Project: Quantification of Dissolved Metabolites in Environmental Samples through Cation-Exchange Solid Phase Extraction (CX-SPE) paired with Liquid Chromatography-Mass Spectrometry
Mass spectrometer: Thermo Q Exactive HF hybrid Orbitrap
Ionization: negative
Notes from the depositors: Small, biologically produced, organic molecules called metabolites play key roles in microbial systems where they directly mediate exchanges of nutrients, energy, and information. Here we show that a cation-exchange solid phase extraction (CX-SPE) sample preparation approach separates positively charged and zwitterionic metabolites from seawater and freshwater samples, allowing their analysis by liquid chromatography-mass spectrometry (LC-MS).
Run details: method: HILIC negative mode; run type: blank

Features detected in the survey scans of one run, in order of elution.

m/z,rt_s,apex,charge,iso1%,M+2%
73.016,6,1.5e5,-,-,-
101.982,6,6.7e4,-,-,-
98.024,7,3.4e5,-,-,-
111.019,7,3.2e5,-,-,-
126.030,7,3.0e5,-,-,-
112.985,7,2.9e5,-,-,-
123.030,7,2.7e5,-,-,-
96.008,7,2.5e5,-,-,-
151.037,7,2.3e5,-,-,-
82.953,7,2.2e5,-,-,-
85.003,7,2.0e5,-,-,-
127.014,7,1.9e5,-,-,-
107.024,7,1.8e5,-,-,-
131.035,7,1.8e5,-,-,-
120.019,7,1.5e5,-,-,-
138.030,7,1.2e5,-,-,-
123.019,7,9.6e4,-,-,-
124.999,7,9.2e4,-,-,-
122.024,7,8.9e4,-,-,-
115.014,7,8.4e4,-,-,-
180.989,7,8.1e4,-,-,-
171.020,7,8.1e4,-,-,-
144.991,7,6.9e4,-,-,-
121.003,7,5.8e4,-,-,-
162.982,7,5.0e4,-,-,-
103.015,7,4.6e4,-,-,-
132.020,7,4.6e4,-,-,-
84.990,7,4.4e4,-,-,-
91.021,7,4.3e4,-,-,-
103.003,8,1.9e5,-,-,-
72.992,8,1.7e5,-,-,-
88.987,8,1.6e5,-,-,-
347.004,8,1.2e5,-,-,-
84.950,8,8.9e4,-,-,-
129.019,8,6.3e4,-,-,-
63.991,8,6.1e4,-,-,-
82.960,8,5.9e4,-,-,-
137.024,8,4.8e4,-,-,-
129.030,8,4.5e4,-,-,-
117.018,9,3.3e5,-,-,-
115.003,9,2.8e5,-,-,-
272.884,9,2.7e5,-,-,-
87.008,9,2.5e5,-,-,-
195.906,9,2.4e5,-,-,-
165.019,9,1.6e5,-,-,-
71.013,9,1.6e5,-,-,-
85.040,9,1.1e5,-,-,-
99.055,9,1.1e5,-,-,-
192.911,9,8.7e4,-,-,-
101.023,9,7.2e4,-,-,-
121.044,9,6.1e4,-,-,-
196.903,9,6.0e4,-,-,-
61.027,9,5.3e4,-,-,-
116.959,9,4.2e4,-,-,-
113.035,10,1.1e5,-,-,-
125.071,10,6.1e4,-,-,-
308.049,10,4.8e4,-,-,-
185.154,10,4.1e4,-,-,-
172.062,11,2.7e5,-,-,-
173.083,11,2.2e5,-,-,-
196.064,11,1.2e5,-,-,-
211.074,11,1.0e5,-,-,-
155.036,11,8.7e4,-,-,-
95.060,11,8.4e4,-,-,-
146.046,11,6.6e4,-,-,-
158.055,11,5.6e4,-,-,-
252.101,11,5.5e4,-,-,-
159.030,11,5.5e4,-,-,-
251.106,11,5.2e4,-,-,-
143.915,11,4.3e4,-,-,-
96.976,12,3.1e5,-,-,-
175.062,12,2.6e5,-,-,-
134.071,12,2.0e5,-,-,-
149.046,12,1.6e5,-,-,-
184.062,12,1.5e5,-,-,-
178.062,12,4.8e4,-,-,-
146.072,13,2.5e5,-,-,-
61.017,13,7.9e4,-,-,-
337.331,13,6.9e4,-,-,-
182.047,13,5.9e4,-,-,-
170.046,13,5.5e4,-,-,-
215.105,13,5.5e4,-,-,-
240.089,13,5.0e4,-,-,-
205.073,13,4.3e4,-,-,-
167.053,14,1.2e5,-,-,-
166.014,15,4.3e4,-,-,-
122.035,16,3.6e5,-,-,-
107.024,16,3.1e5,-,-,-
138.067,16,2.6e5,-,-,-
67.029,16,1.7e5,-,-,-
122.071,16,1.1e5,-,-,-
151.062,16,9.0e4,-,-,-
84.027,16,7.8e4,-,-,-
154.062,16,6.8e4,-,-,-
176.057,16,6.1e4,-,-,-
137.071,16,4.9e4,-,-,-
164.057,16,4.7e4,-,-,-
139.062,16,4.5e4,-,-,-
61.116,17,1.4e5,-,-,-
152.046,17,7.7e4,-,-,-
144.975,17,5.3e4,-,-,-
139.006,18,3.5e5,-,-,-
73.028,18,2.5e5,-,-,-
218.105,18,7.4e4,-,-,-
176.094,18,5.7e4,-,-,-
187.081,18,5.2e4,-,-,-
227.314,18,5.0e4,-,-,-
152.082,18,4.8e4,-,-,-
192.089,18,4.5e4,-,-,-
217.085,18,4.4e4,-,-,-
131.061,18,4.4e4,-,-,-
169.834,19,4.7e4,-,-,-
93.045,20,5.2e4,-,-,-
220.084,20,4.5e4,-,-,-
122.035,20,2.7e5,-,-,-
97.040,20,1.9e5,-,-,-
121.040,20,1.7e5,-,-,-
104.024,20,1.2e5,-,-,-
127.050,20,9.8e4,-,-,-
109.051,20,8.4e4,-,-,-
134.055,21,4.2e4,-,-,-
110.939,22,4.4e4,-,-,-
172.051,23,4.2e4,-,-,-
139.006,24,3.4e5,-,-,-
122.035,24,3.0e5,-,-,-
115.076,24,1.7e5,-,-,-
110.043,24,9.9e4,-,-,-
122.054,24,4.8e4,-,-,-
166.957,25,6.2e4,-,-,-
225.077,25,4.6e4,-,-,-
227.302,26,4.5e4,-,-,-
188.939,27,7.9e4,-,-,-
61.027,27,6.3e4,-,-,-
72.008,28,1.9e5,-,-,-
170.082,29,4.2e4,-,-,-
168.030,30,4.9e4,-,-,-
122.035,33,2.4e5,-,-,-
100.039,35,2.1e5,-,-,-
243.100,35,9.0e4,-,-,-
61.027,35,7.9e4,-,-,-
164.046,35,7.4e4,-,-,-
172.051,35,5.3e4,-,-,-
215.068,35,5.3e4,-,-,-
125.899,35,4.8e4,-,-,-
157.086,35,4.4e4,-,-,-
198.078,36,2.3e5,-,-,-
111.019,36,1.4e5,-,-,-
201.078,36,1.1e5,-,-,-
239.105,36,1.0e5,-,-,-
228.089,36,1.0e5,-,-,-
148.113,36,9.4e4,-,-,-
152.046,36,9.0e4,-,-,-
188.057,36,9.0e4,-,-,-
135.030,36,8.9e4,-,-,-
155.036,36,7.5e4,-,-,-
178.073,36,7.4e4,-,-,-
230.105,36,6.9e4,-,-,-
152.035,36,5.5e4,-,-,-
182.047,36,5.4e4,-,-,-
239.113,36,5.4e4,-,-,-
96.044,36,5.4e4,-,-,-
93.019,36,5.3e4,-,-,-
421.170,36,4.9e4,-,-,-
312.173,36,4.7e4,-,-,-
152.082,36,4.3e4,-,-,-
107.024,37,3.7e5,-,-,-
111.055,37,3.3e5,-,-,-
95.024,37,3.1e5,-,-,-
175.062,37,3.1e5,-,-,-
138.066,37,3.1e5,-,-,-
162.067,37,3.0e5,-,-,-
96.056,37,2.9e5,-,-,-
93.008,37,2.9e5,-,-,-
177.078,37,2.9e5,-,-,-
135.067,37,2.9e5,-,-,-
123.067,37,2.8e5,-,-,-
172.062,37,2.8e5,-,-,-
116.024,37,2.7e5,-,-,-
173.083,37,2.6e5,-,-,-
65.997,37,2.5e5,-,-,-
108.056,37,2.5e5,-,-,-
162.078,37,2.5e5,-,-,-
149.046,37,2.4e5,-,-,-
189.078,37,2.4e5,-,-,-
108.019,37,2.3e5,-,-,-
121.040,37,2.2e5,-,-,-
67.029,37,2.1e5,-,-,-
174.078,37,2.0e5,-,-,-
97.040,37,2.0e5,-,-,-
134.071,37,2.0e5,-,-,-
89.013,37,1.9e5,-,-,-
69.008,37,1.9e5,-,-,-
184.062,37,1.9e5,-,-,-
190.073,37,1.8e5,-,-,-
187.062,37,1.8e5,-,-,-
104.024,37,1.7e5,-,-,-
216.089,37,1.6e5,-,-,-
76.987,37,1.6e5,-,-,-
200.094,37,1.6e5,-,-,-
202.074,37,1.6e5,-,-,-
185.083,37,1.5e5,-,-,-
160.062,37,1.5e5,-,-,-
160.051,37,1.4e5,-,-,-
210.079,37,1.4e5,-,-,-
161.046,37,1.4e5,-,-,-
137.035,37,1.3e5,-,-,-
188.094,37,1.3e5,-,-,-
173.046,37,1.3e5,-,-,-
84.019,37,1.3e5,-,-,-
119.024,37,1.2e5,-,-,-
110.024,37,1.2e5,-,-,-
94.029,37,1.2e5,-,-,-
74.024,37,1.1e5,-,-,-
183.067,37,1.1e5,-,-,-
158.072,37,1.1e5,-,-,-
158.046,37,1.1e5,-,-,-
94.040,37,1.1e5,-,-,-
212.018,37,1.1e5,-,-,-
191.094,37,1.1e5,-,-,-
117.045,37,1.1e5,-,-,-
201.089,37,1.1e5,-,-,-
169.052,37,1.0e5,-,-,-
204.089,37,1.0e5,-,-,-
79.029,37,9.9e4,-,-,-
117.091,37,9.8e4,-,-,-
142.040,37,9.8e4,-,-,-
174.067,37,9.7e4,-,-,-
203.094,37,9.7e4,-,-,-
84.044,37,9.3e4,-,-,-
187.073,37,9.2e4,-,-,-
93.045,37,9.1e4,-,-,-
76.003,37,8.8e4,-,-,-
134.059,37,8.5e4,-,-,-
199.074,37,8.5e4,-,-,-
229.084,37,8.0e4,-,-,-
98.035,37,7.8e4,-,-,-
176.082,37,7.6e4,-,-,-
146.047,37,7.5e4,-,-,-
151.062,37,7.5e4,-,-,-
193.073,37,7.5e4,-,-,-
227.105,37,7.4e4,-,-,-
139.051,37,7.2e4,-,-,-
205.073,37,7.0e4,-,-,-
199.062,37,6.9e4,-,-,-
149.083,37,6.6e4,-,-,-
187.098,37,6.6e4,-,-,-
147.030,37,6.3e4,-,-,-
218.105,37,6.3e4,-,-,-
137.071,37,6.2e4,-,-,-
140.046,37,6.0e4,-,-,-
199.098,37,6.0e4,-,-,-
131.061,37,5.7e4,-,-,-
226.073,37,5.7e4,-,-,-
179.093,37,5.6e4,-,-,-
94.004,37,5.3e4,-,-,-
257.116,37,5.2e4,-,-,-
151.051,37,5.2e4,-,-,-
111.067,37,5.1e4,-,-,-
126.030,37,4.7e4,-,-,-
139.062,37,4.6e4,-,-,-
242.105,37,4.6e4,-,-,-
222.078,37,4.4e4,-,-,-
135.019,37,4.3e4,-,-,-
217.084,37,4.3e4,-,-,-
128.034,38,1.0e5,-,-,-
164.082,38,9.4e4,-,-,-
223.074,38,5.1e4,-,-,-
212.131,39,1.1e5,-,-,-
127.076,39,5.5e4,-,-,-
133.059,40,9.7e4,-,-,-
115.029,40,9.3e4,-,-,-
252.101,40,4.9e4,-,-,-
187.081,40,4.8e4,-,-,-
93.028,40,4.5e4,-,-,-
109.029,40,4.5e4,-,-,-
143.034,41,1.1e5,-,-,-
110.071,41,8.1e4,-,-,-
61.017,41,7.5e4,-,-,-
152.071,41,6.3e4,-,-,-
162.959,41,6.1e4,-,-,-
227.284,41,5.8e4,-,-,-
197.083,41,5.3e4,-,-,-
129.045,41,5.2e4,-,-,-
131.043,41,5.2e4,-,-,-
157.012,41,4.7e4,-,-,-
146.024,42,1.2e5,-,-,-
339.905,42,5.7e4,-,-,-
269.104,42,4.9e4,-,-,-
211.276,43,9.1e4,-,-,-
156.066,43,7.4e4,-,-,-
61.036,43,7.0e4,-,-,-
251.106,43,6.2e4,-,-,-
61.996,44,3.1e5,-,-,-
226.010,44,6.0e4,-,-,-
166.014,44,4.5e4,-,-,-
225.077,44,4.2e4,-,-,-
176.094,44,4.2e4,-,-,-
170.082,45,4.5e4,-,-,-
272.019,46,1.6e5,-,-,-
61.017,46,9.7e4,-,-,-
82.960,47,4.2e4,-,-,-
229.063,48,7.9e4,-,-,-
113.060,48,6.0e4,-,-,-
176.057,48,5.9e4,-,-,-
112.051,48,4.7e4,-,-,-
129.030,49,5.1e4,-,-,-
113.023,49,4.3e4,-,-,-
212.133,51,8.9e4,-,-,-
252.101,51,4.5e4,-,-,-
227.058,52,4.3e4,-,-,-
61.996,54,2.9e5,-,-,-
225.077,54,4.8e4,-,-,-
167.053,55,1.3e5,-,-,-
242.105,55,5.3e4,-,-,-
420.171,55,4.8e4,-,-,-
140.071,57,7.7e4,-,-,-
151.039,57,4.2e4,-,-,-
378.146,58,7.8e4,-,-,-
473.284,58,7.7e4,-,-,-
227.265,58,5.9e4,-,-,-
167.836,59,4.2e4,-,-,-
119.061,61,1.8e5,-,-,-
148.062,61,1.0e5,-,-,-
158.035,61,6.2e4,-,-,-
146.055,61,5.7e4,-,-,-
175.098,61,4.9e4,-,-,-
240.089,61,4.7e4,-,-,-
170.046,61,4.7e4,-,-,-
139.062,61,4.1e4,-,-,-
96.976,63,3.2e5,-,-,-
143.071,64,5.7e4,-,-,-
184.109,66,7.5e4,-,-,-
208.934,66,7.4e4,-,-,-
167.053,67,1.3e5,-,-,-
150.030,68,5.7e4,-,-,-
182.047,68,5.7e4,-,-,-
176.057,68,5.6e4,-,-,-
211.063,69,4.4e4,-,-,-
159.030,69,4.1e4,-,-,-
89.013,70,2.4e5,-,-,-
116.024,70,2.2e5,-,-,-
119.061,70,1.6e5,-,-,-
183.067,70,1.5e5,-,-,-
156.056,70,1.4e5,-,-,-
200.094,70,1.4e5,-,-,-
133.040,70,1.4e5,-,-,-
142.040,70,1.2e5,-,-,-
228.089,70,1.0e5,-,-,-
191.094,70,9.4e4,-,-,-
237.090,70,9.3e4,-,-,-
115.029,70,9.3e4,-,-,-
229.084,70,7.5e4,-,-,-
121.059,70,7.1e4,-,-,-
187.073,70,6.7e4,-,-,-
238.128,70,6.7e4,-,-,-
218.105,70,6.5e4,-,-,-
240.089,70,6.1e4,-,-,-
215.105,70,5.8e4,-,-,-
147.056,70,5.4e4,-,-,-
149.071,70,5.1e4,-,-,-
172.051,70,4.6e4,-,-,-
223.073,70,4.2e4,-,-,-
214.109,70,4.1e4,-,-,-
61.996,71,3.0e5,-,-,-
158.072,71,9.5e4,-,-,-
61.017,71,6.3e4,-,-,-
227.254,71,6.2e4,-,-,-
230.105,71,6.0e4,-,-,-
189.089,71,5.5e4,-,-,-
252.101,71,5.4e4,-,-,-
91.039,71,5.1e4,-,-,-
241.085,71,5.1e4,-,-,-
265.157,71,4.8e4,-,-,-
215.094,71,4.3e4,-,-,-
240.101,71,4.3e4,-,-,-
193.073,72,5.5e4,-,-,-
100.960,72,4.6e4,-,-,-
261.114,72,4.5e4,-,-,-
173.957,72,4.4e4,-,-,-
149.054,72,4.2e4,-,-,-
281.249,73,6.7e4,-,-,-
122.054,73,4.2e4,-,-,-
134.864,74,6.1e4,-,-,-
227.057,74,4.3e4,-,-,-
154.947,75,1.2e5,-,-,-
119.034,75,6.0e4,-,-,-
326.188,75,5.1e4,-,-,-
312.012,76,7.3e4,-,-,-
227.249,76,5.3e4,-,-,-
93.020,76,4.5e4,-,-,-
207.050,76,5.0e4,-,-,-
123.067,77,2.3e5,-,-,-
125.035,77,1.2e5,-,-,-
224.013,77,1.1e5,-,-,-
137.046,77,9.9e4,-,-,-
94.040,77,8.6e4,-,-,-
151.051,77,5.3e4,-,-,-
139.062,77,4.5e4,-,-,-
122.035,78,2.8e5,-,-,-
337.907,78,1.1e5,-,-,-
